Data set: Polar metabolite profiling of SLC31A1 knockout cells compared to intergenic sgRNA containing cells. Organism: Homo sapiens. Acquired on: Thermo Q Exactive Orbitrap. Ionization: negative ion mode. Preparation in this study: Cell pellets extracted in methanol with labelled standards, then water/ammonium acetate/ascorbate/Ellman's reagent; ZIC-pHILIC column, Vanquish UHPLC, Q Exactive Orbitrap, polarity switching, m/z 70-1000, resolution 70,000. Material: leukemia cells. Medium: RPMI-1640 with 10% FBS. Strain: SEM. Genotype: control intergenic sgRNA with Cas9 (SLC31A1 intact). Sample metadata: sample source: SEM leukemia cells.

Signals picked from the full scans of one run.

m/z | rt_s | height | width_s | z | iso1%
444.078 | 618 | 2.0e5 | 18 | - | -
434.095 | 618 | 1.8e5 | 16 | - | -
73.029 | 619 | 6.5e5 | 10 | - | -
202.072 | 619 | 5.0e5 | 15 | - | -
336.074 | 619 | 4.7e5 | 9 | - | -
295.067 | 619 | 3.9e5 | 28 | - | -
268.030 | 619 | 3.8e5 | 15 | - | -
348.057 | 619 | 3.0e5 | 13 | - | -
306.083 | 619 | 2.6e5 | 21 | - | -
386.073 | 619 | 2.2e5 | 36 | - | -
453.089 | 619 | 2.0e5 | 24 | - | -
86.025 | 619 | 1.9e5 | 23 | - | -
406.099 | 619 | 1.9e5 | 13 | - | -
358.050 | 619 | 1.7e5 | 16 | - | -
290.052 | 621 | 9.9e5 | 15 | - | -
228.015 | 621 | 7.2e5 | 14 | - | -
197.977 | 621 | 6.0e5 | 77 | - | -
161.009 | 621 | 5.7e5 | 30 | - | -
435.095 | 621 | 3.9e5 | 13 | - | -
337.058 | 621 | 3.5e5 | 14 | - | -
308.070 | 621 | 2.2e5 | 15 | - | -
373.078 | 621 | 1.9e5 | 24 | - | -
167.989 | 621 | 1.8e5 | 54 | - | -
346.078 | 622 | 3.2e5 | 16 | - | -
400.069 | 622 | 2.4e5 | 9 | - | -
153.990 | 622 | 2.1e5 | 45 | - | -
375.093 | 622 | 1.8e5 | 24 | - | -
154.995 | 622 | 1.8e5 | 15 | - | -
423.078 | 623 | 7.4e5 | 17 | - | -
362.073 | 623 | 1.8e5 | 28 | - | -
263.041 | 624 | 1.5e6 | 48 | - | -
316.068 | 624 | 1.1e6 | 12 | 1 | 15
363.057 | 624 | 1.1e6 | 14 | 1 | 19
252.072 | 624 | 1.1e6 | 13 | - | -
250.057 | 624 | 8.4e5 | 24 | - | -
291.072 | 624 | 5.0e5 | 9 | - | -
225.040 | 624 | 4.7e5 | 10 | - | -
185.046 | 624 | 3.9e5 | 67 | - | -
291.053 | 624 | 3.3e5 | 13 | - | -
336.094 | 624 | 1.7e5 | 16 | - | -
280.067 | 625 | 9.5e5 | 10 | - | -
307.031 | 625 | 4.4e5 | 22 | - | -
197.911 | 625 | 2.5e5 | 29 | - | -
218.039 | 625 | 1.8e5 | 18 | - | -
113.024 | 626 | 5.9e5 | 20 | - | -
193.014 | 626 | 4.9e5 | 12 | - | -
341.073 | 628 | 9.6e5 | 20 | - | -
189.041 | 628 | 7.4e5 | 15 | - | -
166.015 | 628 | 3.0e5 | 20 | - | -
266.060 | 628 | 2.2e5 | 16 | - | -
209.030 | 628 | 2.0e5 | 15 | - | -
206.067 | 628 | 2.0e5 | 37 | - | -
173.009 | 629 | 1.8e6 | 9 | - | -
111.009 | 629 | 6.3e5 | 15 | - | -
444.059 | 629 | 2.4e5 | 10 | - | -
218.031 | 629 | 1.9e5 | 28 | - | -
381.048 | 630 | 5.1e5 | 20 | - | -
277.020 | 630 | 2.2e5 | 14 | - | -
118.998 | 631 | 4.8e5 | 6 | - | -
463.053 | 631 | 3.7e5 | 20 | - | -
481.064 | 631 | 3.2e5 | 9 | - | -
380.063 | 631 | 2.4e5 | 13 | - | -
425.038 | 631 | 1.8e5 | 9 | - | -
385.061 | 631 | 1.8e5 | 22 | - | -
407.027 | 632 | 5.6e5 | 15 | - | -
350.090 | 632 | 4.2e5 | 17 | - | -
243.014 | 632 | 3.7e5 | 21 | - | -
393.048 | 632 | 2.5e5 | 12 | - | -
177.040 | 633 | 1.5e6 | 22 | 1 | 8
497.059 | 633 | 3.6e5 | 9 | - | -
149.028 | 633 | 2.3e5 | 10 | - | -
215.067 | 633 | 1.9e5 | 10 | - | -
282.083 | 634 | 6.7e5 | 12 | - | -
163.032 | 634 | 3.1e5 | 15 | - | -
207.025 | 634 | 2.9e5 | 12 | - | -
466.101 | 634 | 2.3e5 | 18 | - | -
247.031 | 634 | 1.9e5 | 9 | - | -
163.080 | 634 | 1.9e5 | 14 | - | -
154.996 | 634 | 1.7e5 | 21 | - | -
456.993 | 636 | 1.3e6 | 10 | 1 | 17
384.057 | 636 | 1.1e6 | 21 | - | -
260.041 | 636 | 8.5e5 | 17 | - | -
228.996 | 636 | 7.4e5 | 15 | - | -
409.043 | 636 | 4.5e5 | 9 | - | -
266.998 | 636 | 2.6e5 | 18 | - | -
438.982 | 637 | 2.2e6 | 9 | 1 | 16
437.019 | 637 | 1.9e6 | 13 | 1 | 14
534.969 | 637 | 7.7e5 | 9 | 1 | 28
419.047 | 637 | 6.5e5 | 13 | 1 | 20
118.998 | 637 | 6.2e5 | 12 | - | -
118.051 | 637 | 4.1e5 | 15 | - | -
647.006 | 637 | 3.5e5 | 7 | - | -
189.021 | 637 | 2.7e5 | 13 | - | -
75.011 | 637 | 2.2e5 | 6 | - | -
236.077 | 637 | 1.8e5 | 42 | - | -
310.988 | 638 | 3.0e5 | 15 | - | -
437.006 | 638 | 2.5e5 | 10 | - | -
97.029 | 639 | 4.8e5 | 12 | - | -
602.987 | 639 | 2.5e5 | 9 | - | -
452.993 | 639 | 2.3e5 | 13 | - | -
215.020 | 640 | 2.2e6 | 12 | 1 | 8
233.030 | 641 | 9.1e5 | 45 | - | -
453.993 | 641 | 6.1e5 | 10 | - | -
312.094 | 641 | 4.4e5 | 21 | - | -
276.044 | 641 | 3.6e5 | 12 | - | -
460.900 | 641 | 3.6e5 | 50 | - | -
413.057 | 641 | 2.1e5 | 8 | - | -
509.059 | 641 | 2.0e5 | 39 | - | -
480.982 | 641 | 1.8e5 | 13 | - | -
251.041 | 643 | 1.1e6 | 33 | - | -
154.981 | 643 | 1.9e5 | 22 | - | -
307.067 | 644 | 2.4e6 | 12 | 1 | 13
230.067 | 644 | 2.9e5 | 31 | - | -
335.026 | 644 | 1.9e5 | 16 | - | -
248.049 | 644 | 1.8e5 | 18 | - | -
264.044 | 644 | 1.8e5 | 40 | - | -
203.020 | 645 | 1.2e6 | 16 | 1 | 9
302.052 | 645 | 8.8e5 | 12 | - | -
407.083 | 645 | 8.8e5 | 17 | - | -
458.902 | 645 | 6.6e5 | 63 | - | -
385.026 | 645 | 6.1e5 | 9 | - | -
373.041 | 645 | 4.3e5 | 9 | - | -
196.025 | 645 | 3.8e5 | 13 | - | -
127.004 | 645 | 3.5e5 | 14 | - | -
127.040 | 645 | 3.2e5 | 9 | - | -
288.917 | 645 | 2.7e5 | 24 | - | -
198.063 | 645 | 2.0e5 | 9 | - | -
172.025 | 645 | 1.8e5 | 9 | - | -
154.014 | 646 | 9.2e5 | 39 | - | -
225.004 | 646 | 4.4e5 | 10 | - | -
407.008 | 646 | 3.6e5 | 12 | - | -
241.035 | 646 | 3.6e5 | 15 | - | -
349.041 | 646 | 3.1e5 | 14 | - | -
154.996 | 646 | 2.4e5 | 13 | - | -
144.030 | 646 | 1.7e5 | 18 | - | -
198.986 | 647 | 6.3e5 | 151 | - | -
423.983 | 647 | 1.8e5 | 10 | - | -
218.067 | 647 | 1.7e5 | 12 | - | -
321.027 | 648 | 1.5e6 | 27 | - | -
337.041 | 648 | 5.4e5 | 13 | - | -
253.056 | 648 | 3.2e5 | 13 | - | -
398.978 | 648 | 2.2e5 | 15 | - | -
437.074 | 648 | 1.7e5 | 15 | - | -
105.023 | 649 | 7.3e5 | 15 | - | -
313.020 | 649 | 4.5e5 | 16 | - | -
127.004 | 649 | 3.5e5 | 9 | - | -
306.083 | 649 | 3.1e5 | 15 | - | -
248.041 | 649 | 2.5e5 | 40 | - | -
448.073 | 649 | 1.9e5 | 15 | - | -
96.969 | 651 | 7.9e5 | 29 | - | -
347.002 | 651 | 7.0e5 | 9 | - | -
378.036 | 651 | 6.3e5 | 10 | - | -
131.035 | 651 | 5.8e5 | 10 | - | -
286.919 | 651 | 4.7e5 | 47 | - | -
376.998 | 651 | 4.5e5 | 13 | - | -
408.971 | 651 | 4.2e5 | 17 | - | -
333.059 | 651 | 4.0e5 | 10 | - | -
280.978 | 651 | 3.8e5 | 15 | - | -
244.046 | 651 | 3.8e5 | 14 | - | -
270.062 | 651 | 2.7e5 | 16 | - | -
491.048 | 651 | 1.7e5 | 30 | - | -
193.035 | 652 | 2.4e6 | 14 | - | -
355.016 | 652 | 2.3e6 | 14 | 1 | 13
348.026 | 652 | 1.6e6 | 17 | - | -
168.991 | 652 | 1.1e6 | 10 | - | -
290.020 | 652 | 6.6e5 | 13 | - | -
218.035 | 652 | 5.5e5 | 10 | - | -
586.984 | 652 | 3.1e5 | 10 | - | -
131.015 | 652 | 3.1e5 | 9 | - | -
133.054 | 652 | 2.9e5 | 9 | - | -
449.038 | 652 | 2.8e5 | 17 | - | -
378.961 | 652 | 2.7e5 | 12 | - | -
163.018 | 652 | 2.7e5 | 8 | - | -
90.752 | 652 | 1.9e5 | 9 | - | -
132.972 | 652 | 1.9e5 | 7 | - | -
219.032 | 653 | 2.3e6 | 12 | 1 | 7
474.949 | 653 | 1.1e6 | 12 | 1 | 22
275.021 | 653 | 9.6e5 | 8 | - | -
365.053 | 653 | 7.8e5 | 12 | 1 | 20
556.974 | 653 | 6.8e5 | 9 | - | -
246.030 | 653 | 4.9e5 | 12 | - | -
430.959 | 653 | 3.2e5 | 9 | - | -
324.987 | 653 | 2.4e5 | 15 | - | -
559.025 | 653 | 2.3e5 | 6 | - | -
274.025 | 653 | 2.1e5 | 7 | - | -
436.054 | 653 | 1.9e5 | 12 | - | -
352.982 | 654 | 8.0e5 | 10 | - | -
71.014 | 654 | 6.2e5 | 12 | - | -
305.032 | 654 | 5.6e5 | 10 | - | -
72.993 | 654 | 4.5e5 | 21 | - | -
105.049 | 654 | 4.5e5 | 8 | - | -
104.991 | 654 | 4.0e5 | 9 | - | -
375.057 | 654 | 3.6e5 | 29 | - | -
306.047 | 654 | 2.4e5 | 17 | - | -
506.060 | 654 | 2.4e5 | 15 | - | -
336.094 | 654 | 2.3e5 | 15 | - | -
198.062 | 654 | 2.3e5 | 7 | - | -
363.188 | 654 | 2.0e5 | 5 | - | -
322.031 | 654 | 2.0e5 | 22 | - | -
362.820 | 654 | 1.8e5 | 6 | - | -
364.057 | 654 | 1.8e5 | 12 | - | -
428.028 | 654 | 1.7e5 | 10 | - | -
161.046 | 655 | 1.9e6 | 13 | 1 | 7
350.073 | 655 | 5.0e5 | 21 | - | -
294.055 | 655 | 2.0e5 | 31 | - | -
304.036 | 655 | 1.9e5 | 7 | - | -
237.025 | 656 | 9.1e5 | 16 | - | -
86.025 | 656 | 6.8e5 | 14 | - | -
705.972 | 656 | 5.4e5 | 12 | 1 | 34
78.959 | 656 | 3.5e5 | 14 | - | -
382.993 | 656 | 2.9e5 | 12 | - | -
306.064 | 656 | 2.4e5 | 10 | - | -
482.060 | 656 | 2.1e5 | 6 | - | -
189.004 | 656 | 2.0e5 | 7 | - | -
366.105 | 656 | 1.7e5 | 17 | - | -
444.063 | 656 | 1.7e5 | 13 | - | -
236.041 | 658 | 1.7e6 | 12 | - | -
421.042 | 658 | 1.6e6 | 12 | - | -
378.049 | 658 | 9.1e5 | 8 | 1 | 19
414.052 | 658 | 6.2e5 | 8 | - | -
320.031 | 658 | 4.2e5 | 25 | - | -
456.009 | 658 | 2.9e5 | 13 | - | -
481.077 | 658 | 2.8e5 | 6 | - | -
153.990 | 658 | 2.6e5 | 14 | - | -
114.020 | 658 | 2.0e5 | 18 | - | -
140.983 | 658 | 1.9e5 | 15 | - | -
246.062 | 658 | 1.9e5 | 9 | - | -
158.010 | 658 | 1.7e5 | 7 | - | -
263.475 | 659 | 1.9e6 | 14 | 2 | 22
264.474 | 659 | 3.0e5 | 6 | - | -
319.031 | 659 | 3.0e5 | 14 | - | -
392.903 | 659 | 2.8e5 | 10 | - | -
377.053 | 659 | 2.5e5 | 8 | - | -
545.967 | 659 | 2.4e5 | 16 | - | -
99.009 | 660 | 2.4e6 | 12 | - | -
321.046 | 660 | 2.3e6 | 13 | 1 | 11
134.046 | 660 | 1.7e6 | 10 | - | -
426.022 | 660 | 1.2e6 | 13 | - | -
403.033 | 660 | 8.5e5 | 8 | - | -
507.043 | 660 | 5.8e5 | 9 | - | -
579.066 | 660 | 3.9e5 | 9 | - | -
329.051 | 660 | 3.8e5 | 17 | - | -
408.059 | 660 | 3.7e5 | 10 | - | -
219.051 | 660 | 3.6e5 | 28 | - | -
516.973 | 660 | 2.3e5 | 7 | - | -
348.038 | 660 | 2.0e5 | 7 | - | -
278.052 | 660 | 1.9e5 | 13 | - | -
392.028 | 661 | 1.6e6 | 8 | - | -
201.040 | 661 | 6.8e5 | 9 | - | -
219.015 | 661 | 5.8e5 | 12 | - | -
391.032 | 661 | 5.6e5 | 8 | - | -
162.041 | 661 | 4.7e5 | 10 | - | -
127.003 | 661 | 2.7e5 | 6 | - | -
318.047 | 661 | 1.8e5 | 20 | - | -
183.030 | 661 | 1.7e5 | 9 | - | -
315.036 | 662 | 1.5e6 | 13 | 1 | 14
146.010 | 662 | 1.1e6 | 9 | - | -
452.049 | 662 | 1.0e6 | 14 | 1 | 16
206.031 | 662 | 9.6e5 | 9 | - | -
451.053 | 662 | 7.2e5 | 13 | - | -
226.036 | 662 | 6.1e5 | 13 | - | -
467.048 | 662 | 3.2e5 | 16 | - | -
402.037 | 662 | 2.9e5 | 7 | - | -
496.062 | 662 | 2.9e5 | 8 | - | -
281.051 | 663 | 1.5e6 | 21 | 1 | 13
149.009 | 663 | 1.2e6 | 9 | - | -
497.059 | 663 | 1.1e6 | 9 | 1 | 15
74.025 | 663 | 7.8e5 | 10 | - | -
433.043 | 663 | 6.7e5 | 12 | - | -
453.033 | 663 | 3.5e5 | 20 | - | -
335.007 | 663 | 2.4e5 | 8 | - | -
197.913 | 663 | 2.3e5 | 46 | - | -
289.033 | 663 | 1.7e5 | 7 | - | -
414.068 | 664 | 7.7e5 | 18 | - | -
277.037 | 664 | 5.6e5 | 14 | - | -
335.073 | 664 | 4.7e5 | 13 | - | -
537.053 | 664 | 3.8e5 | 9 | - | -
521.059 | 664 | 1.7e5 | 13 | - | -
426.982 | 666 | 1.9e6 | 13 | 1 | 15
527.069 | 666 | 1.6e6 | 10 | 1 | 19
240.999 | 666 | 8.3e5 | 12 | - | -
365.017 | 666 | 5.0e5 | 8 | - | -
312.094 | 666 | 4.5e5 | 15 | - | -
291.083 | 666 | 2.7e5 | 9 | - | -
154.996 | 666 | 2.4e5 | 22 | - | -
378.036 | 667 | 1.2e6 | 16 | - | -
377.017 | 667 | 5.3e5 | 14 | - | -
526.072 | 667 | 5.3e5 | 7 | - | -
111.009 | 667 | 5.0e5 | 14 | - | -
735.982 | 667 | 3.8e5 | 12 | - | -
118.015 | 667 | 3.6e5 | 13 | - | -
504.959 | 668 | 3.6e5 | 21 | - | -
72.993 | 668 | 3.4e5 | 5 | - | -
125.995 | 668 | 2.6e5 | 52 | - | -
324.057 | 668 | 1.7e5 | 5 | - | -
204.051 | 669 | 1.2e6 | 17 | - | -
134.989 | 669 | 9.9e5 | 10 | - | -
295.067 | 669 | 8.4e5 | 23 | - | -
161.009 | 669 | 7.1e5 | 18 | - | -
406.031 | 669 | 5.4e5 | 10 | - | -
272.041 | 669 | 5.2e5 | 18 | - | -
402.995 | 669 | 3.2e5 | 10 | - | -
440.998 | 669 | 2.1e5 | 8 | - | -
280.994 | 669 | 2.0e5 | 9 | - | -
407.027 | 670 | 1.9e6 | 12 | 1 | 14
103.004 | 670 | 1.6e6 | 13 | - | -
135.037 | 670 | 1.1e6 | 14 | - | -
173.009 | 670 | 9.9e5 | 10 | - | -
399.042 | 670 | 3.1e5 | 10 | - | -
199.170 | 670 | 2.2e5 | 21 | - | -
736.985 | 670 | 1.9e5 | 9 | - | -
339.094 | 670 | 1.9e5 | 10 | - | -
452.993 | 670 | 1.8e5 | 21 | - | -
435.059 | 671 | 1.8e6 | 17 | - | -
437.019 | 671 | 1.7e6 | 17 | - | -
647.006 | 671 | 1.5e6 | 9 | - | -
422.993 | 671 | 1.2e6 | 17 | - | -
87.009 | 671 | 7.7e5 | 39 | - | -
184.025 | 671 | 4.9e5 | 12 | - | -
616.996 | 671 | 3.8e5 | 14 | - | -
208.047 | 671 | 1.8e5 | 8 | - | -
516.959 | 671 | 1.8e5 | 9 | - | -
438.982 | 673 | 1.5e6 | 12 | 1 | 23
306.052 | 673 | 4.7e5 | 14 | - | -
352.041 | 673 | 3.9e5 | 21 | - | -
322.980 | 673 | 2.2e5 | 113 | - | -
307.048 | 674 | 2.1e6 | 17 | 1 | 10
534.969 | 674 | 1.9e6 | 10 | 1 | 29
279.053 | 674 | 1.6e6 | 21 | 1 | 16
88.988 | 674 | 1.4e6 | 18 | - | -
240.015 | 674 | 5.4e5 | 13 | - | -
423.252 | 674 | 4.1e5 | 17 | - | -
308.981 | 674 | 2.1e5 | 196 | - | -
229.959 | 674 | 1.9e5 | 36 | - | -
135.034 | 675 | 2.0e6 | 14 | - | -
117.019 | 675 | 1.8e6 | 15 | - | -
134.988 | 675 | 1.1e6 | 14 | - | -
457.995 | 675 | 9.7e5 | 15 | 1 | 42
422.789 | 675 | 3.7e5 | 14 | - | -
105.757 | 675 | 3.7e5 | 16 | - | -
436.062 | 675 | 3.6e5 | 14 | - | -
266.052 | 675 | 3.0e5 | 17 | - | -
423.260 | 675 | 2.5e5 | 22 | - | -
206.935 | 675 | 2.1e5 | 16 | - | -
290.008 | 675 | 2.0e5 | 14 | - | -
97.029 | 675 | 1.7e5 | 12 | - | -
350.042 | 676 | 7.7e5 | 25 | - | -
135.073 | 676 | 7.5e5 | 12 | - | -
479.048 | 676 | 5.2e5 | 25 | - | -
423.061 | 676 | 4.7e5 | 18 | - | -
434.062 | 676 | 4.6e5 | 17 | - | -
278.057 | 676 | 3.9e5 | 12 | - | -
648.008 | 676 | 3.3e5 | 8 | - | -
310.988 | 676 | 3.1e5 | 42 | - | -
438.022 | 676 | 2.9e5 | 15 | - | -
343.031 | 676 | 2.8e5 | 30 | - | -
137.036 | 676 | 2.0e5 | 16 | - | -
483.062 | 676 | 2.0e5 | 13 | - | -
437.005 | 676 | 2.0e5 | 28 | - | -
133.014 | 677 | 2.1e6 | 14 | - | -
265.056 | 677 | 1.6e6 | 8 | 1 | 12
229.035 | 677 | 8.6e5 | 12 | 1 | 15
392.028 | 677 | 6.1e5 | 9 | - | -
104.035 | 678 | 2.4e6 | 10 | - | -
228.997 | 678 | 5.8e5 | 33 | - | -
491.047 | 678 | 3.9e5 | 14 | - | -
375.038 | 678 | 2.5e5 | 9 | - | -
391.032 | 678 | 1.7e5 | 6 | - | -
495.043 | 679 | 6.9e5 | 13 | - | -
422.795 | 679 | 2.1e5 | 12 | - | -
235.170 | 679 | 2.1e5 | 17 | - | -
156.030 | 679 | 2.0e5 | 25 | - | -
271.046 | 681 | 4.7e5 | 15 | - | -
307.031 | 681 | 2.6e5 | 38 | - | -
419.064 | 681 | 2.0e5 | 16 | - | -
291.083 | 681 | 2.0e5 | 12 | - | -
355.015 | 681 | 1.9e5 | 9 | - | -
481.064 | 681 | 1.8e5 | 14 | - | -
221.030 | 682 | 1.7e6 | 18 | 1 | 11
251.041 | 682 | 9.7e5 | 18 | - | -
395.028 | 682 | 5.2e5 | 14 | - | -
551.068 | 682 | 3.1e5 | 13 | - | -
537.053 | 682 | 2.2e5 | 16 | - | -
231.062 | 682 | 2.1e5 | 10 | - | -
260.992 | 682 | 2.0e5 | 27 | - | -
105.023 | 682 | 2.0e5 | 15 | - | -
525.053 | 682 | 1.8e5 | 17 | - | -
387.057 | 682 | 1.8e5 | 25 | - | -
175.036 | 683 | 1.1e6 | 9 | - | -
179.020 | 683 | 7.5e5 | 9 | - | -
134.047 | 683 | 7.0e5 | 22 | - | -
332.062 | 683 | 6.5e5 | 16 | - | -
437.037 | 683 | 5.8e5 | 17 | - | -
275.052 | 683 | 3.7e5 | 12 | - | -
463.053 | 683 | 3.5e5 | 13 | - | -
381.048 | 683 | 3.4e5 | 31 | - | -
361.059 | 683 | 2.6e5 | 9 | - | -
435.077 | 683 | 1.9e5 | 18 | - | -
262.057 | 684 | 1.6e6 | 10 | 1 | 12
132.030 | 684 | 1.3e6 | 10 | - | -
